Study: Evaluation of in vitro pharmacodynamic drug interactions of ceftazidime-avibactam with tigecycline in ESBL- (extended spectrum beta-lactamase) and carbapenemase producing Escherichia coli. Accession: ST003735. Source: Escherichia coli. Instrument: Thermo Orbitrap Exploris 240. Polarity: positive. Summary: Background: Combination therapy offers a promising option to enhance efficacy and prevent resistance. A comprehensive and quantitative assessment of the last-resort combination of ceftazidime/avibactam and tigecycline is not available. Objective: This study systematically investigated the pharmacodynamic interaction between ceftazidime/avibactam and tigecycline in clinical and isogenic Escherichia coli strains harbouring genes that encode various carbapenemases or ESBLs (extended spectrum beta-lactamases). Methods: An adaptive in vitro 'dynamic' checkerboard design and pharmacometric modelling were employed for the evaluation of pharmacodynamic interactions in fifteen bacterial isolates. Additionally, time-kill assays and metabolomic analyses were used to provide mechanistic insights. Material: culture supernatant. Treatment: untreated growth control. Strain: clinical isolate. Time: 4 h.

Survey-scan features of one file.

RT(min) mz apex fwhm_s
6.86 365.1790 2.4e6 9
6.86 74.0784 1.1e6 16
6.86 633.3800 1.0e6 5
6.86 199.1438 9.8e5 7
6.86 211.1050 9.2e5 7
6.86 570.3237 8.1e5 6
6.86 417.2338 7.6e5 9
6.87 645.4169 9.7e5 6
6.87 68.0493 9.2e5 6
6.87 412.1895 7.8e5 6
6.87 348.1582 5.7e5 9
6.89 143.1177 2.3e6 12
6.89 72.0795 1.0e6 6
6.89 561.2911 6.0e5 5
6.90 640.3539 6.2e6 5
6.90 741.3990 5.3e6 5
6.90 398.1682 5.3e6 6
6.90 213.1595 4.4e6 6
6.90 702.4017 3.5e6 6
6.90 475.2756 2.6e6 6
6.90 228.4163 1.3e6 12
6.90 381.1529 1.1e6 10
6.90 247.1285 9.8e5 5
6.90 746.4275 9.0e5 6
6.90 517.2971 8.4e5 5
6.90 148.0602 7.2e5 7
6.90 70.0567 6.5e5 16
6.92 572.3279 3.1e6 7
6.92 185.1646 1.5e6 6
6.92 677.3487 1.4e6 5
6.92 783.4112 1.1e6 4
6.92 182.0809 1.0e6 7
6.92 361.2091 1.0e6 9
6.92 68.0493 8.8e5 5
6.92 724.3835 7.6e5 6
6.92 70.0571 7.5e5 11
6.93 116.0873 4.4e6 7
6.93 458.1915 3.3e6 6
6.93 739.3838 1.9e6 4
6.93 116.0802 1.0e6 17
6.93 116.0601 9.1e5 14
6.93 70.0732 6.5e5 6
6.95 396.1527 2.1e6 5
6.95 700.3859 2.0e6 4
6.95 70.0664 1.1e6 16
6.95 116.0772 1.0e6 8
6.95 412.2186 6.3e5 11
6.95 400.2545 6.1e5 5
6.95 70.0670 6.0e5 14
6.95 71.0620 5.9e5 16
6.96 380.1788 5.9e6 5
6.96 715.3858 5.5e6 4
6.96 346.1969 2.6e6 6
6.96 570.3120 2.5e6 4
6.96 382.2445 1.7e6 7
6.96 195.0874 1.7e6 16
6.96 744.4122 1.6e6 6
6.96 399.2347 1.3e6 6
6.96 271.1286 1.1e6 5
6.96 515.2812 7.8e5 7
6.96 629.3489 5.9e5 4
6.96 425.1792 5.8e5 18
6.96 359.1936 5.7e5 8
6.98 240.1340 1.5e6 10
6.98 503.2705 1.1e6 6
7.00 116.0538 2.4e6 6
7.00 366.1767 2.1e6 7
7.00 442.1968 1.4e6 6
7.01 275.1235 2.2e6 4
7.01 451.2182 9.8e5 5
7.01 116.1035 6.7e5 6
7.03 513.2373 8.4e5 8
7.04 400.2187 1.8e6 8
7.06 495.2444 2.2e6 5
7.06 491.2527 9.8e5 6
7.06 177.1020 7.8e5 5
7.06 301.1189 5.7e5 5
7.06 229.1426 5.6e5 7
7.07 187.1075 3.0e6 21
7.07 281.1604 2.8e6 7
7.07 409.2053 1.8e6 15
7.07 509.2600 8.9e5 6
7.07 374.1919 6.1e5 8
7.07 347.1710 5.5e5 11
7.09 378.1690 3.0e6 6
7.09 267.1337 1.2e6 8
7.10 382.1970 2.9e6 7
7.10 599.3389 1.7e6 13
7.10 507.2443 1.6e6 17
7.10 246.1445 1.2e6 6
7.10 446.1893 6.2e5 5
7.10 646.3182 6.2e5 7
7.12 217.1181 1.6e6 16
7.12 566.2924 1.0e6 7
7.12 302.1820 1.0e6 6
7.12 212.1392 5.5e5 8
7.12 459.2556 5.4e5 6
7.13 417.1799 8.4e5 6
7.13 470.2606 7.8e5 6
7.13 310.1758 6.4e5 16
7.13 339.1658 5.6e5 7
7.15 221.0953 3.0e6 6
7.15 477.2371 1.2e6 9
7.15 353.1815 5.8e5 6
7.17 399.2347 4.5e6 10
7.17 357.2129 1.5e6 27
7.17 371.2285 1.4e6 6
7.18 496.2871 1.7e6 9
7.18 358.1606 1.6e6 6
7.18 463.2158 1.3e6 10
7.18 230.0922 1.3e6 9
7.18 313.1214 1.2e6 6
7.18 356.1449 1.0e6 8
7.18 489.2548 9.3e5 19
7.18 302.1707 7.6e5 22
7.18 394.1968 5.7e5 6
7.20 513.2813 4.1e6 9
7.20 321.1683 1.0e6 6
7.20 665.3492 7.7e5 6
7.20 174.1123 5.8e5 26
7.21 523.2391 1.4e6 6
7.23 173.1282 4.6e6 4
7.23 70.0638 3.5e6 6
7.23 280.1307 2.4e6 5
7.23 69.7839 8.3e5 6
7.23 171.1126 5.8e5 12
7.23 228.4185 5.5e5 4
7.24 557.2598 5.7e6 6
7.24 301.1153 9.7e5 6
7.24 622.3072 5.9e5 5
7.24 60.0433 5.7e5 8
7.26 279.1466 9.4e5 6
7.26 220.1308 8.4e5 9
7.26 568.2967 7.1e5 6
7.27 447.2445 4.4e6 5
7.27 571.4168 2.8e6 8
7.27 607.3075 7.9e5 6
7.27 274.1758 5.5e5 11
7.29 329.1815 5.0e6 6
7.29 692.3601 2.0e6 6
7.29 260.1602 1.3e6 5
7.29 527.2816 1.2e6 23
7.29 351.1635 6.9e5 6
7.29 74.0599 6.6e5 27
7.30 594.3601 1.1e6 6
7.30 251.1136 1.1e6 7
7.30 285.1012 8.9e5 7
7.30 360.1548 8.0e5 6
7.30 276.1340 6.9e5 4
7.32 626.3496 3.2e6 7
7.32 452.1901 3.1e6 6
7.32 404.2264 2.1e6 6
7.32 69.0697 1.2e6 6
7.32 795.4707 1.1e6 5
7.32 763.4809 8.4e5 4
7.32 685.4236 7.9e5 3
7.32 420.2005 6.2e5 6
7.33 272.1966 4.6e6 7
7.33 613.3656 1.8e6 6
7.33 305.1128 7.2e5 7
7.33 303.2022 5.3e5 8
7.35 120.0806 2.4e6 48
7.35 468.2810 1.3e6 7
7.35 304.1686 1.1e6 7
7.37 410.2029 1.3e6 5
7.37 173.0918 1.2e6 6
7.37 175.0897 9.6e5 5
7.37 385.2189 8.5e5 7
7.37 373.2078 7.5e5 7
7.38 330.0593 2.0e6 5
7.38 283.1259 1.9e6 7
7.38 331.2085 1.2e6 6
7.38 353.1814 7.6e5 6
7.40 165.0543 2.0e6 3
7.40 500.3547 9.3e5 7
7.40 225.1231 6.4e5 8
7.40 337.1502 5.6e5 7
7.41 471.2553 3.0e6 7
7.41 401.2867 2.3e6 7
7.41 526.3227 2.0e6 12
7.41 197.1282 1.8e6 7
7.41 493.2375 1.0e6 7
7.41 475.2390 9.4e5 6
7.41 242.1496 8.0e5 6
7.41 506.3330 7.0e5 5
7.41 499.2137 6.7e5 5
7.41 404.1787 6.0e5 6
7.43 371.2285 2.1e6 6
7.44 460.3123 4.3e6 6
7.44 312.1525 3.1e6 5
7.44 338.1706 3.0e6 7
7.44 299.0999 1.4e6 5
7.44 502.2863 1.2e6 5
7.44 454.3019 9.1e5 14
7.44 154.0860 7.4e5 18
7.44 452.2131 5.7e5 7
7.46 173.1282 5.5e6 7
7.46 201.1232 5.4e6 7
7.46 581.3283 5.1e6 4
7.46 509.2112 2.8e6 4
7.46 489.3024 2.4e6 4
7.46 143.0813 1.3e6 7
7.46 271.1529 1.1e6 4
7.46 629.3281 9.5e5 4
7.46 373.2805 8.9e5 11
7.46 119.0489 8.3e5 5
7.46 367.2164 6.8e5 5
7.46 106.0497 5.6e5 12
7.47 183.1126 5.9e6 6
7.47 452.1900 4.0e6 7
7.47 376.1264 2.6e6 5
7.47 123.0438 1.7e6 5
7.47 90.0548 1.3e6 41
7.47 74.0599 1.3e6 5
7.47 285.1012 8.7e5 7
7.47 425.1793 8.2e5 4
7.47 116.0730 7.7e5 7
7.47 291.0738 7.6e5 5
7.47 293.1625 7.6e5 5
7.47 438.1744 7.2e5 4
7.47 219.1407 6.8e5 5
7.47 650.2895 6.7e5 5
7.47 396.1641 6.4e5 4
7.47 275.1386 6.3e5 6
7.47 565.2373 6.1e5 4
7.49 513.1715 2.4e6 3
7.49 366.0823 1.8e6 4
7.49 219.1391 7.6e5 4
7.49 201.1362 7.3e5 5
7.49 221.1376 6.4e5 3
7.51 551.1273 5.6e6 4
7.51 295.0452 4.6e6 4
7.51 323.0571 2.2e6 7
7.51 346.1968 2.2e6 6
7.51 553.1255 9.8e5 3
7.51 297.0434 5.4e5 4
7.51 182.0855 5.4e5 12
7.51 384.1528 5.4e5 6
7.52 147.0439 1.9e6 12
7.52 490.1458 9.9e5 7
7.52 171.0746 8.3e5 11
7.52 514.0750 7.2e5 4
7.52 257.1129 6.2e5 5
7.52 714.1903 5.6e5 4
7.52 352.1378 5.4e5 6
7.54 136.0755 6.2e6 11
7.54 188.1011 2.8e6 11
7.54 333.0843 1.6e6 5
7.54 210.0638 1.1e6 5
7.54 284.1004 9.9e5 5
7.54 119.0489 9.9e5 7
7.55 420.1527 6.0e6 6
7.55 259.0922 2.6e6 5
7.55 440.1659 2.1e6 4
7.55 555.1329 1.8e6 4
7.55 517.1770 1.3e6 4
7.55 458.1085 1.3e6 6
7.55 433.2190 1.1e6 14
7.55 62.0599 1.0e6 11
7.55 593.0884 8.3e5 5
7.55 297.0480 7.3e5 5
7.57 335.0038 4.7e6 5
7.57 382.1372 3.6e6 5
7.57 372.9597 1.4e6 6
7.57 477.0222 6.6e5 7
7.58 87.0439 1.3e6 5
7.58 86.0599 1.1e6 6
7.60 104.0704 4.6e6 8
7.60 570.3236 1.8e6 6
7.61 407.2648 6.5e6 7
7.61 281.1006 5.0e6 5
7.61 239.1540 2.0e6 4
7.61 400.2008 1.6e6 4
7.61 445.2205 1.4e6 6
7.61 473.2267 1.1e6 5
7.61 122.9243 8.2e5 6
7.61 439.2424 6.7e5 6
7.61 379.0066 5.7e5 6
7.63 292.1166 2.8e6 4
7.63 164.0915 1.1e6 4
7.63 254.1609 9.5e5 4
7.63 244.2129 8.7e5 5
7.63 146.0810 6.7e5 4
7.64 265.0348 1.7e6 5
7.64 612.3340 8.3e5 22
7.66 338.1707 7.1e5 6
7.68 404.1692 1.2e6 4
7.68 411.2363 9.6e5 5
7.68 225.1708 8.0e5 4
7.68 323.1112 7.3e5 3
7.68 376.1265 5.3e5 5
7.69 117.0737 3.9e6 8
7.69 275.2074 2.8e6 24
7.69 509.2114 2.6e6 4
7.69 452.1902 9.2e5 4
7.69 592.2482 8.4e5 4
7.69 521.2476 6.6e5 5
7.69 461.2600 5.8e5 6
7.71 233.1494 4.9e6 6
7.71 289.0616 3.2e6 4
7.71 454.3019 2.1e6 14
7.71 420.1528 2.1e6 6
7.71 427.2547 1.5e6 6
7.71 328.1266 1.5e6 7
7.71 471.2556 1.3e6 7
7.71 500.3549 1.3e6 7
7.71 371.2285 6.5e5 6
7.71 273.0876 5.7e5 5
7.72 571.2648 2.8e6 6
7.72 233.0953 9.1e5 5
7.72 190.0531 7.4e5 4
7.72 74.0599 7.3e5 14
7.74 447.2445 2.1e6 5
7.74 373.2078 9.6e5 6
7.74 400.2188 5.7e5 8
7.74 589.3659 5.7e5 9
7.75 225.0980 6.0e6 6
7.75 290.1707 4.3e6 6
7.75 173.1283 2.5e6 6
7.75 201.1232 2.1e6 7
7.77 117.0738 4.1e6 5
7.77 215.1268 8.5e5 5
7.78 554.2923 1.7e6 11
7.78 143.0813 1.5e6 8
7.78 300.2027 1.4e6 7
7.78 555.3857 1.3e6 12
7.78 277.0849 1.2e6 5
7.78 740.3925 6.5e5 11
7.80 272.1966 2.9e6 10
7.80 199.1076 1.6e6 6
7.80 173.0919 1.2e6 6
7.80 454.2656 5.9e5 10
7.81 259.1530 1.0e6 6
7.83 246.1446 1.7e6 6
7.83 721.3867 8.4e5 14
7.83 129.1021 8.1e5 6
7.83 157.0970 8.0e5 6
7.83 452.1902 7.9e5 6
7.84 570.3237 4.2e6 8
7.84 359.2650 3.1e6 12
7.84 303.2024 1.1e6 15
7.84 424.2076 7.6e5 6
7.86 230.1497 4.0e6 6
7.86 341.1816 2.3e6 6
7.86 271.1529 7.7e5 5
7.86 148.0425 6.0e5 6
7.86 160.0966 5.3e5 29
7.88 222.0759 1.5e6 6
7.88 302.1707 1.1e6 6
7.89 90.0548 9.5e5 4
7.89 412.1823 5.9e5 6
7.89 148.0967 5.8e5 9
7.91 483.2920 5.6e6 10
7.92 719.4173 1.2e6 6
7.92 546.3127 9.2e5 5
7.92 305.1340 8.9e5 9
7.92 213.1596 8.7e5 6
7.92 778.4078 8.6e5 14
7.92 398.1685 7.0e5 7
7.94 405.2129 4.4e6 13
7.94 120.0806 1.9e6 5
7.94 190.1265 1.1e6 6
7.94 227.6547 9.3e5 21
7.94 880.4586 7.2e5 9
7.94 245.1494 5.5e5 9
7.97 150.0581 6.2e6 7
7.97 104.0705 2.9e6 18
7.97 364.1975 7.9e5 9
7.97 378.1689 5.6e5 6
7.98 133.0316 1.3e6 20
7.98 598.3300 1.2e6 9
7.98 320.1813 9.9e5 9
7.98 674.3497 7.1e5 8
7.98 206.1021 5.7e5 6
8.00 357.2129 2.9e6 9
8.00 277.1179 2.9e6 7
8.00 535.2505 1.9e6 7
8.00 879.4553 1.5e6 9
8.00 262.1476 8.6e5 16
8.01 104.0705 5.4e6 3
8.01 290.1708 3.9e6 6
8.01 175.1076 2.2e6 8
8.01 447.2447 7.0e5 5
8.01 344.1450 6.4e5 8
8.01 346.1970 6.2e5 5
8.03 217.0817 3.5e6 5
8.03 192.0864 2.0e6 13
8.06 74.0599 1.1e6 8
8.06 338.0499 1.0e6 10
8.06 285.0467 8.0e5 11
8.06 340.0469 7.8e5 10
8.06 715.0627 7.0e5 10
8.06 287.0437 5.3e5 11
8.07 711.0686 7.6e5 11
8.11 186.1235 1.5e6 4
8.11 187.1031 7.9e5 8
8.11 182.0480 5.7e5 6
8.12 305.1339 4.6e6 5
8.12 277.0849 3.9e6 7
8.12 263.1386 3.5e6 11
